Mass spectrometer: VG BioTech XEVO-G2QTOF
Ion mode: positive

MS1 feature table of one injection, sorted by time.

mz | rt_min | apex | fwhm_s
95.086 | 5.81 | 5.8e2 | 1
974.516 | 5.81 | 4.9e2 | 2
1117.436 | 5.81 | 4.1e2 | 1
937.512 | 5.81 | 1.0e3 | 2
1000.465 | 5.81 | 6.5e2 | 3
453.252 | 5.81 | 4.6e2 | 3
1019.469 | 5.81 | 7.4e2 | 3
1413.129 | 5.81 | 4.7e2 | 2
571.230 | 5.81 | 4.5e2 | 2
1413.598 | 5.81 | 9.2e2 | 5
736.307 | 5.81 | 8.5e2 | 2
1413.079 | 5.82 | 5.2e2 | 2
302.184 | 5.82 | 4.0e2 | 1
571.237 | 5.82 | 3.8e2 | 2
991.542 | 5.82 | 6.6e2 | 3
1412.598 | 5.82 | 6.1e2 | 3
1098.416 | 5.82 | 4.5e2 | 1
956.537 | 5.82 | 4.0e2 | 1
937.491 | 5.82 | 6.9e2 | 1
938.512 | 5.82 | 6.9e2 | 3
1074.481 | 5.82 | 4.6e2 | 1
736.297 | 5.82 | 4.6e2 | 1
1000.451 | 5.82 | 4.2e2 | 1
1414.612 | 5.82 | 3.9e2 | 1
570.219 | 5.82 | 8.7e2 | 1
612.282 | 5.82 | 4.0e2 | 1
1154.491 | 5.82 | 3.7e2 | 1
602.268 | 5.83 | 9.9e2 | 3
955.532 | 5.83 | 6.9e2 | 1
1403.596 | 5.83 | 5.4e2 | 1
983.378 | 5.83 | 4.9e2 | 2
1099.435 | 5.83 | 3.7e2 | 1
107.085 | 5.83 | 8.6e2 | 8
1414.089 | 5.83 | 5.5e2 | 1
1161.461 | 5.83 | 4.2e2 | 1
1412.580 | 5.83 | 4.1e2 | 4
1038.477 | 5.83 | 5.0e2 | 1
1405.112 | 5.83 | 4.5e2 | 2
551.219 | 5.83 | 9.4e2 | 2
151.075 | 5.83 | 7.6e2 | 8
1169.949 | 5.83 | 6.0e2 | 1
284.173 | 5.83 | 4.7e2 | 3
1422.608 | 5.83 | 4.6e2 | 2
1405.593 | 5.83 | 3.8e2 | 3
1120.983 | 5.83 | 3.7e2 | 4
265.159 | 5.84 | 1.1e3 | 8
1092.491 | 5.84 | 6.0e2 | 2
612.292 | 5.84 | 5.0e2 | 1
974.535 | 5.84 | 9.5e2 | 3
1413.102 | 5.84 | 8.3e2 | 5
514.315 | 5.84 | 4.0e2 | 1
1097.413 | 5.84 | 6.4e2 | 1
1136.453 | 5.84 | 5.4e2 | 1
1093.508 | 5.84 | 3.7e2 | 1
1017.485 | 5.84 | 7.8e2 | 1
736.316 | 5.84 | 6.8e2 | 1
1169.987 | 5.84 | 6.8e2 | 1
1056.505 | 5.84 | 5.8e2 | 1
1413.123 | 5.84 | 5.4e2 | 1
1461.557 | 5.84 | 4.5e2 | 0
937.518 | 5.85 | 8.8e2 | 1
1174.468 | 5.85 | 4.3e2 | 2
302.185 | 5.85 | 4.0e2 | 2
1462.592 | 5.85 | 5.3e2 | 4
1037.502 | 5.85 | 5.1e2 | 1
571.229 | 5.85 | 5.0e2 | 1
504.299 | 5.85 | 4.6e2 | 1
623.193 | 5.85 | 7.0e2 | 5
1037.467 | 5.85 | 6.9e2 | 1
363.126 | 5.85 | 5.3e2 | 1
441.302 | 5.85 | 6.2e2 | 1
551.210 | 5.85 | 5.6e2 | 1
1170.988 | 5.85 | 4.2e2 | 2
1413.074 | 5.85 | 4.1e2 | 1
1130.488 | 5.85 | 4.0e2 | 2
1453.575 | 5.85 | 4.9e2 | 2
938.527 | 5.85 | 3.7e2 | 1
1135.475 | 5.86 | 7.5e2 | 1
974.518 | 5.86 | 5.1e2 | 1
1170.962 | 5.86 | 5.5e2 | 4
956.514 | 5.86 | 4.6e2 | 1
1160.461 | 5.86 | 3.8e2 | 1
1056.492 | 5.86 | 4.8e2 | 2
1018.485 | 5.86 | 3.9e2 | 1
302.182 | 5.86 | 3.7e2 | 3
471.266 | 5.87 | 7.5e2 | 2
1017.440 | 5.87 | 6.1e2 | 1
991.554 | 5.87 | 5.3e2 | 3
992.526 | 5.87 | 3.7e2 | 1
938.498 | 5.87 | 4.1e2 | 2
612.282 | 5.87 | 3.8e2 | 2
574.285 | 5.87 | 4.0e2 | 1
973.539 | 5.87 | 7.4e2 | 2
736.313 | 5.87 | 4.7e2 | 1
1136.444 | 5.87 | 3.9e2 | 2
550.231 | 5.88 | 9.5e2 | 1
623.196 | 5.88 | 7.6e2 | 2
974.514 | 5.88 | 5.0e2 | 2
1404.111 | 5.88 | 4.8e2 | 1
919.511 | 5.88 | 3.9e2 | 1
